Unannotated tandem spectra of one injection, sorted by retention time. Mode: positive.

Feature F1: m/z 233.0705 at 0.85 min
94.0625  3693
105.0361  4615
119.0852  3230
130.9704  5076
153.0102  4154
164.1160  2769
187.0324  2924
192.0286  3385
197.0074  3538
200.0593  3999
200.1242  4924
209.0610  10000
210.0628  3693
214.1759  2924
215.0191  3385

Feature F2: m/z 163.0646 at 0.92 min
105.0331  10000
118.0645  1468
127.0500  3486
127.0708  2019
133.0675  3121
134.1630  2385
139.0138  3029
139.9840  4678
154.9379  2019

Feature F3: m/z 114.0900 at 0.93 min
77.0361  511
79.0513  450
90.9459  2986
96.0803  716
114.0888  10000

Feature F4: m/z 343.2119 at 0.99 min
105.0326  2288
163.0742  8701
164.0770  1144
183.0983  10000
184.1035  835

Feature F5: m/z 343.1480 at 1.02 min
105.0327  3372
163.0745  10000
164.0796  1144
181.0903  447
183.0989  8125
283.0222  403

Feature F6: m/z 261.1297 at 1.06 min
121.0999  625
143.1051  1473
180.0800  558
185.1181  670
194.1121  670
197.0034  513
199.9619  357
215.0594  491
237.0375  625
239.0652  558
243.0272  625
245.2271  446
261.1281  10000

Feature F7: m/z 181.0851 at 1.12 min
74.9470  484
82.9795  507
84.9596  507
94.0732  461
95.0469  438
97.9687  1360
107.0825  369
111.9655  507
118.9114  692
131.9715  668
141.9600  484
148.0160  760
155.0641  415
160.0179  622
171.0864  461
177.9800  576
181.0825  10000

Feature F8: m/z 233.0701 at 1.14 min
95.0504  2527
105.0317  10000
128.1055  1920
151.0326  2121
155.0704  1718
163.0337  1819
163.9507  2930
179.0034  3335
179.9521  3232
189.0914  3031
192.9800  2930
200.0932  3031
200.9857  2121
209.0520  3436
209.9548  2426
215.0202  7884
230.9707  2527

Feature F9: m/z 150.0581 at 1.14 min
104.0065  1069
104.9889  983
105.0319  10000
106.0360  1923
122.0151  1196
123.0103  1111
126.0467  1752
128.0180  1026
132.9594  983
133.0661  769
136.1085  812
146.9737  855

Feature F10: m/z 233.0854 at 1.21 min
105.0323  10000
109.0656  1941
151.0739  1941
153.0883  1844
161.9973  2718
172.0220  1941
179.0020  2621
186.9332  3203
192.0287  3494
209.0661  5242
210.0777  2815
215.0189  3786
215.1492  3786
216.0231  2038
218.0715  2621

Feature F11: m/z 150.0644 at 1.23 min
77.0366  856
90.0423  1216
95.0475  1036
96.0506  991
104.0066  1171
105.0325  8152
110.0075  720
121.0263  1171
129.0007  946
132.0016  2973
136.0460  1216
150.0607  10000

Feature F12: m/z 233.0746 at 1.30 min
95.0504  342
105.0324  1516
134.9395  293
139.0407  281
150.9792  318
160.9829  281
163.0785  367
175.0307  232
188.0814  281
197.0116  1125
199.0614  367
199.0909  220
205.0077  342
207.0466  281
209.0627  526
215.0229  1161
217.0433  318
233.0775  10000

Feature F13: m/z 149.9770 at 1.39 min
89.0562  1382
105.0323  10000
105.0772  1327
106.0373  2542
118.9327  1327
122.0160  1216
132.0930  1437
138.0513  1934
140.9407  1050
149.9779  9122

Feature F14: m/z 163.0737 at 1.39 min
86.9748  685
91.0519  959
105.0318  6465
106.0355  685
130.0446  767
138.0423  795
140.0045  740
144.0835  740
151.0609  1069
163.0755  10000

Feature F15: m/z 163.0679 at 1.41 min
77.0370  921
100.9901  667
105.0326  10000
130.0543  1207
137.0081  572
139.0417  667
152.0289  572
154.0202  794

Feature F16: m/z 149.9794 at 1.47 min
77.0387  734
83.0833  673
105.0323  10000
106.0352  795
115.0092  795
122.0090  795
124.0178  826
126.0423  1009
126.9935  642
131.0498  734
132.0059  795
149.9756  5565

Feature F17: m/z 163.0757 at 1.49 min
105.0087  1333
105.0317  2125
149.0580  542
152.9921  458
163.0764  10000

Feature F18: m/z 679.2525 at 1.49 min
337.0465  488
337.1041  6802
338.1112  681
365.1353  10000
366.1384  1696

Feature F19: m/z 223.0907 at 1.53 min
105.0315  1548
122.0325  831
137.0728  630
140.0688  630
145.0175  688
167.1051  630
178.0458  487
188.0685  1060
188.9186  630
194.9887  745
195.0147  516
195.9746  602
197.0140  659
205.0810  802
216.9662  630
223.0932  10000

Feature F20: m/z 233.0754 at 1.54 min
85.1012  310
105.0321  2059
106.0336  229
159.0359  457
168.9380  229
195.0152  310
197.0150  606
197.9796  269
209.0643  660
209.7942  485
211.0266  390
215.0277  215
225.0648  377
227.0267  337
233.0766  10000

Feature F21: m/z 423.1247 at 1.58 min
123.0453  5308
124.0447  797
139.0361  3923
165.0522  1327
180.9741  974
207.0692  1210
223.0938  1622
225.1069  1327
233.0460  767
241.0567  1033
244.0557  767
253.1205  767
291.0875  10000
292.0989  3540
316.0143  856
337.0774  1033
365.1348  1210
411.0662  856

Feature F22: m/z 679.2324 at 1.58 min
337.1023  5972
338.1095  1239
365.1360  10000
366.1396  2247

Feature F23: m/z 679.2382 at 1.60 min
337.1022  5518
338.1040  1067
365.1342  10000
366.1351  1732
367.1429  583

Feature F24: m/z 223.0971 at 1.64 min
84.9606  3499
95.0531  6168
112.9926  4666
126.1382  3499
141.1606  3666
141.9602  10000
149.0605  3000
162.1253  4166
192.0349  4500
193.0640  5334
197.1256  3499
213.9805  4166
215.0226  3499

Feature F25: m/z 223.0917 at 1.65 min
95.0807  447
105.0303  935
126.0513  427
136.1085  488
141.9567  468
146.0184  589
159.9685  468
163.0326  651
171.0466  447
177.9745  406
194.1087  427
194.9857  488
195.9658  447
199.0555  610
205.0839  549
213.9769  549
218.9654  589
223.0948  10000

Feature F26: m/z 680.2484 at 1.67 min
337.1061  5747
338.1072  941
365.1373  10000
366.1382  3367

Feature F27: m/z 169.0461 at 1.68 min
81.0706  276
106.0351  246
109.0307  1132
109.9634  246
111.0069  443
111.0399  482
124.0848  197
126.0288  964
128.9579  236
141.0291  492
141.0532  2942
142.0612  187
143.0601  276
151.0748  876
151.0940  335
155.0634  315
167.1232  266
169.0489  10000

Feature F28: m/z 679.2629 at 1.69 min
337.1048  5137
338.1086  966
365.1363  10000
366.1373  1620

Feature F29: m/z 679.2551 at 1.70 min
337.1018  3960
338.1070  609
365.1350  10000
366.1387  1967

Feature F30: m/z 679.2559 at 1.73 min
337.1051  4858
338.1043  642
365.1346  10000
366.1382  1782

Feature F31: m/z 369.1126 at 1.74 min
95.0426  760
139.0364  760
197.0664  1082
200.0488  936
215.0327  848
215.1089  818
223.0615  818
223.0891  936
255.0547  818
275.1567  1024
279.1144  818
285.0580  877
301.1080  2222
311.0764  789
327.1276  789
329.0832  906
367.1353  1725
369.1161  10000

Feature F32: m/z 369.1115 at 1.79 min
145.0205  990
150.0452  792
165.0876  858
172.1026  792
205.0965  792
207.0608  990
248.9990  990
251.0908  924
266.0914  1122
300.0286  1089
325.0932  924
346.9415  792
347.0066  924
347.2050  1320
351.1216  759
352.1904  891
367.1399  2377
369.1167  10000

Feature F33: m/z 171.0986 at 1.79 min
86.0966  740
112.0117  466
125.9617  630
130.0598  2356
139.0421  685
141.9748  603
142.0549  1233
146.9966  521
149.9493  795
153.0941  850
165.9964  548
168.0978  795
169.0392  767
171.0993  10000

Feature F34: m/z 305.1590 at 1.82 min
137.0581  1002
138.0596  243
139.0403  459
150.9812  206
163.0281  262
169.0494  356
185.0831  206
232.9923  215
235.0459  215
238.0193  243
239.9944  206
251.0494  290
251.9350  206
254.9944  234
282.0067  487
292.0963  365
303.0955  374
305.1572  10000

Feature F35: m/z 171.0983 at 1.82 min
126.0272  861
127.0874  608
130.0081  684
141.0574  582
148.0173  684
150.0151  506
159.0604  836
171.1008  10000

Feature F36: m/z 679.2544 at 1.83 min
337.1044  5820
338.1050  1164
365.1362  10000
366.1378  1144

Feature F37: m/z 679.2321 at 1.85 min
337.1051  5469
338.1038  1094
365.1339  10000
366.1416  3110
367.1423  452

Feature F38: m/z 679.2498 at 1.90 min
337.1046  5312
338.1062  1041
365.0664  476
365.1342  10000
366.1371  2020

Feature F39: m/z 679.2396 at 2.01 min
337.1046  5781
338.1103  1322
365.1359  10000
366.1388  3093
367.1403  578

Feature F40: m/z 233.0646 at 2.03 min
105.0315  7626
116.9653  1782
134.0602  2475
150.9708  1980
160.9909  1980
163.0282  2675
163.0765  2971
168.0365  2376
173.1356  2278
177.0103  2576
199.0562  3862
202.1095  3070
205.0755  2079
209.0648  10000
215.0148  9503
216.0183  2179
219.9724  2079
222.1085  3268

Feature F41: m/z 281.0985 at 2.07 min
97.0291  1332
98.9737  954
153.0552  609
161.0151  954
167.0699  1086
179.0232  609
185.0811  3093
189.0091  938
195.0643  641
204.0462  625
211.0554  1497
223.0549  822
232.0652  954
259.0667  5264
263.1009  625
267.0429  757
268.0697  10000
277.0776  1547

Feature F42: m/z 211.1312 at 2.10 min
95.0479  766
99.0429  3083
105.0322  4893
134.0429  452
134.1056  727
135.0785  609
149.0566  10000
150.0646  452
153.0920  904
168.0112  471
168.0667  413
169.1224  2161
171.0346  589
181.9845  550
189.0308  471
193.9308  432

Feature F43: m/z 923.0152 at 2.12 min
245.9379  697
247.9324  1937
248.9181  550
250.9129  558
319.9319  781
321.9268  937
341.9342  442
433.9459  1104
453.9506  757
545.9605  430
565.9595  1375
655.9707  454
657.9714  1092
677.9733  4530
678.9764  506
789.9891  5575
790.9932  944
923.0107  10000

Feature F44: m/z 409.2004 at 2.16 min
163.0720  4546
168.0490  5457
191.0823  4728
198.0555  5457
203.0203  5093
206.9737  4728
216.9788  4546
252.0676  5818
261.0551  4910
316.0892  6547
318.2069  4910
326.9471  5275
333.0547  5457
354.1266  7455
357.2349  5093
362.1480  10000
391.2011  6726
407.1491  5093

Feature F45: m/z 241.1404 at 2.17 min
105.0313  1089
131.0005  508
136.9284  896
150.1347  387
151.1041  775
153.0999  557
154.0882  436
163.0710  436
167.0672  436
186.0441  387
190.9653  412
197.1137  387
205.0853  533
224.0999  629
225.0772  460
226.0237  896
237.9333  847
241.1415  10000

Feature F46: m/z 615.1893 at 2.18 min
248.9577  410
283.0522  471
301.0714  1290
337.0093  620
337.1035  10000
338.1046  1464
349.9431  521
415.0520  410
460.1221  434
464.0819  595
552.2816  471

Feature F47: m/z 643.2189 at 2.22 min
143.0116  411
149.0567  1487
170.1234  552
209.0541  567
229.0737  439
267.0100  453
274.0823  496
301.0650  949
303.0809  595
312.0739  524
365.1352  10000
366.1399  1304
367.1813  666
391.0426  552
407.0589  496
412.0080  680
434.0685  411
547.7138  552

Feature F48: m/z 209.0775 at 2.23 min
99.9476  413
105.0321  441
123.0388  399
123.0841  303
134.0649  468
135.0813  441
149.0583  3086
150.0892  386
162.0092  331
162.1357  344
167.0275  454
174.0685  358
177.0297  331
185.0661  703
191.1065  537
193.1262  441
195.0456  579
209.0793  10000

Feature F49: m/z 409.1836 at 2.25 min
123.0404  682
134.9553  565
149.0583  776
171.1021  729
172.1008  753
187.0732  612
250.0705  941
268.0833  1906
278.1160  565
297.0807  988
322.9952  659
324.0576  588
347.1756  682
365.1452  612
379.1935  1200
407.1899  682
407.2565  706
409.1829  10000

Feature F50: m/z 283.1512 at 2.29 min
86.0938  685
125.0942  548
143.0989  763
145.0184  548
160.9957  626
165.0901  743
185.0858  509
193.1282  861
199.0289  568
206.0447  607
215.0216  509
225.2156  587
239.0187  548
243.1520  1037
247.1431  685
265.1367  1194
281.1363  900
283.1495  10000

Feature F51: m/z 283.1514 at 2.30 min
83.0782  657
101.0620  728
116.0370  869
125.0976  634
149.0609  775
159.0006  681
160.0810  634
213.0879  775
215.0237  728
215.2325  845
220.9940  751
242.9545  704
254.1598  963
265.1245  916
266.1435  681
268.0746  916
281.1342  1174
283.1495  10000

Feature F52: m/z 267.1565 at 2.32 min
97.0298  559
97.0664  662
125.0932  600
155.0471  662
157.0166  580
166.0021  704
181.0365  745
183.0802  559
185.0422  580
210.1405  621
215.0226  1366
220.1087  724
222.1509  580
231.1018  538
249.1144  3374
249.1465  1160
251.1072  538
267.1556  10000

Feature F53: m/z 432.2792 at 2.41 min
89.0579  2693
123.1182  495
133.0833  1470
152.0387  684
176.9971  495
177.1125  1674
195.0803  495
197.0090  509
231.0582  539
260.0940  655
271.0793  611
303.0842  742
321.0368  480
371.2256  524
415.2550  10000
416.2567  1805
417.2625  1194
432.2802  3494

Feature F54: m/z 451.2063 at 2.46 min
124.0476  879
167.0666  934
180.0584  1071
187.0773  1154
193.0822  989
199.0358  1016
226.1131  961
241.0945  1044
258.0620  906
265.0762  1099
321.6519  1181
331.0822  1318
391.1896  1292
393.2285  906
407.0598  1044
421.1650  1318
449.2283  2556
451.2122  10000

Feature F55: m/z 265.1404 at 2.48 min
109.1021  1359
142.0822  2228
146.9887  1359
149.0589  2445
150.9976  1467
151.0378  1630
166.0735  1412
177.1226  1359
178.9967  1250
189.0917  1738
191.1055  1250
195.0073  1250
195.0784  1685
207.0989  10000
231.1067  1521
249.0890  3042
249.1133  1902
250.0846  2173

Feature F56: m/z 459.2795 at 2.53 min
89.0583  10000
90.0621  481
131.9405  511
133.0658  782
133.0861  7773
163.0363  481
177.1106  6104
195.0271  511
197.0088  1233
221.1369  1233
246.1293  1594
257.0324  481
265.1523  481
309.1948  571
342.1737  496
381.0052  481
415.2491  511
459.2826  6646

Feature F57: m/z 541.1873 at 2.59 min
151.0417  742
177.0517  1091
181.0482  1741
188.0795  882
251.0963  789
325.0920  789
337.1060  4919
338.1048  765
400.0628  742
455.1186  789
481.1769  859
498.9916  1508
507.4993  1461
507.9844  1415
508.5329  1068
523.2680  1647
539.2725  1114
541.1902  10000

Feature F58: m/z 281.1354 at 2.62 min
99.0389  915
106.0706  1097
123.0417  1036
124.0483  1097
147.0789  762
167.1209  915
168.9938  823
174.0440  945
181.0892  854
188.9337  823
205.0498  793
214.9876  854
215.0201  854
218.0840  854
221.1542  854
251.1261  6675
265.1938  762
281.1379  10000

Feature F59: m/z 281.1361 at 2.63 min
109.0994  923
139.0348  923
147.9102  1354
151.0263  862
156.9705  892
165.0857  1508
177.0940  954
182.0601  954
195.0046  831
195.0553  800
215.0306  923
222.1450  1169
242.9920  862
251.1261  2339
253.2519  954
261.0608  1323
279.0104  954
281.1372  10000

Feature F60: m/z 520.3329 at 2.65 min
89.0586  4763
90.0647  756
133.0849  4043
175.0995  497
177.1162  1595
221.1269  792
231.0774  603
239.1407  520
267.1537  567
283.1752  662
309.1972  497
337.0986  1395
415.2489  567
503.2252  650
503.3075  10000
504.3122  2104
505.3138  768
520.3332  9077

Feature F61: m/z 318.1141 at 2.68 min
81.0319  1044
105.0333  919
147.0027  1044
149.0231  919
149.0591  10000
150.0631  8413
155.1154  919
158.9951  751
177.0142  1023
249.1100  1294
263.1671  1023
266.1418  751
279.1062  877
285.1045  1775
288.1077  814
305.0986  939
314.1039  1816
318.1153  1294

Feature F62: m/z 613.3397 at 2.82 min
181.0508  187
197.0476  130
267.1573  1613
268.1583  646
297.1666  130
343.1967  151
365.1476  154
366.1395  211
367.2044  184
369.2260  151
370.0259  134
420.1348  134
439.1597  134
464.1192  137
466.7153  140
544.2063  201
610.3961  204
613.3423  10000

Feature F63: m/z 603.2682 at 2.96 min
209.0479  514
227.0586  1907
245.0692  3665
263.0793  4326
264.0833  407
415.1631  10000
416.1653  1915
417.1642  417
433.1743  533

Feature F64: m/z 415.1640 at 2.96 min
149.0569  635
163.0393  856
171.0302  562
198.0540  321
209.0506  896
227.0599  2454
245.0679  4988
246.0763  575
261.0407  314
263.0806  7305
263.1334  314
264.0849  1350
281.0894  702
413.2519  301
415.1629  10000

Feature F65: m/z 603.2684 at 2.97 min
189.0395  809
205.0766  792
225.0931  759
227.0581  2805
245.0701  3730
263.0806  3103
264.0827  858
265.1375  1188
337.1020  990
338.1055  1304
365.1357  1567
399.1233  990
415.1057  1072
415.1640  10000
416.1677  3384
433.1745  792
570.2195  908
601.2083  776

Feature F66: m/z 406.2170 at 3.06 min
89.0592  884
120.0672  218
133.0840  718
144.0771  731
160.9533  224
163.0736  263
166.0947  596
218.1093  263
232.1343  385
233.0763  218
251.1375  263
262.1635  282
278.1281  218
395.2245  891
396.2454  269
403.7095  1121
404.2053  909
406.2173  10000

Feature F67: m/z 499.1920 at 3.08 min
107.0470  322
133.0637  398
179.0003  267
181.0503  254
184.0840  233
250.1530  240
257.0545  240
267.0891  391
338.1163  363
369.1253  233
380.0485  247
434.0033  233
496.1802  480
496.6942  569
497.1669  219
497.2362  302
497.6852  377
499.1941  10000

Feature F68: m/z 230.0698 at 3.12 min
77.0373  245
105.0324  5698
106.0356  773
149.0584  1774
150.0619  1509
160.9908  518
163.0271  946
179.0004  1005
181.0370  599
197.0111  2323
207.0526  557
212.0988  287
215.0224  2988
216.0257  335
225.0633  747
230.0703  10000

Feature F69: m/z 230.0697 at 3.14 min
77.0377  352
105.0324  6519
106.0362  659
145.0165  320
149.0591  1748
150.0619  1302
160.9900  704
163.0275  530
179.0005  1262
181.0380  674
197.0111  2369
207.0544  570
212.1004  382
215.0222  3271
216.0236  297
225.0641  701
230.0693  10000

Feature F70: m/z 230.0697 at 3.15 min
105.0326  5132
106.0366  484
145.0163  210
149.0597  1138
150.0617  714
160.9920  715
163.0264  690
179.0015  1448
181.0387  381
197.0107  1896
198.0130  284
207.0544  920
215.0233  3018
216.0270  400
225.0647  861
230.0695  10000

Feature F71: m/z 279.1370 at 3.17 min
100.9803  1059
105.0332  1993
117.0672  1433
121.1042  997
149.0593  1028
174.0983  1152
185.0943  1090
192.0967  1277
195.0778  1869
197.0087  1184
211.0762  2305
225.0902  2399
230.0710  1059
235.1084  1028
250.0414  1028
267.0609  1090
267.0802  1121
279.1390  10000

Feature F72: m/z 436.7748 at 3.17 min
89.0589  4785
105.0333  1538
133.0836  10000
144.0741  2023
149.0603  2393
166.0877  1965
177.1116  6636
181.0467  1510
188.1031  1653
193.0885  1510
197.0159  1653
199.1272  2478
221.1411  2450
238.9998  1766
239.0639  1510
282.0853  4016
283.0241  5098
285.0517  1852

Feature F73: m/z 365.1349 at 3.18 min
105.0325  310
113.0602  199
133.0967  188
162.1166  155
167.0735  327
173.1310  155
181.0422  177
232.1818  205
234.0364  161
243.0971  282
282.0824  255
304.0750  233
343.7629  177
347.1525  155
349.2057  299
349.2339  205
363.1881  244
365.1362  10000

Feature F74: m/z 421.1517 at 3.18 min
105.0313  2092
149.0579  10000
150.0620  745
155.1051  745
197.0199  745
211.0708  1066
211.0966  6318
225.0526  1026
229.0758  5454
244.0931  765
247.0832  8110
248.0935  1731
249.0895  1328
282.0802  1831
293.0765  925
419.1233  785
419.2102  1026
421.1511  5894

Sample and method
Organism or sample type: Homo sapiens
Acquired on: maXis
Study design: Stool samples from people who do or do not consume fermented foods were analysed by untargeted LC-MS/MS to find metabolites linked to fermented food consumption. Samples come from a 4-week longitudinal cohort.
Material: feces
Study: Danone fermentation study
Tags: fecal, fermentation, fermented foods
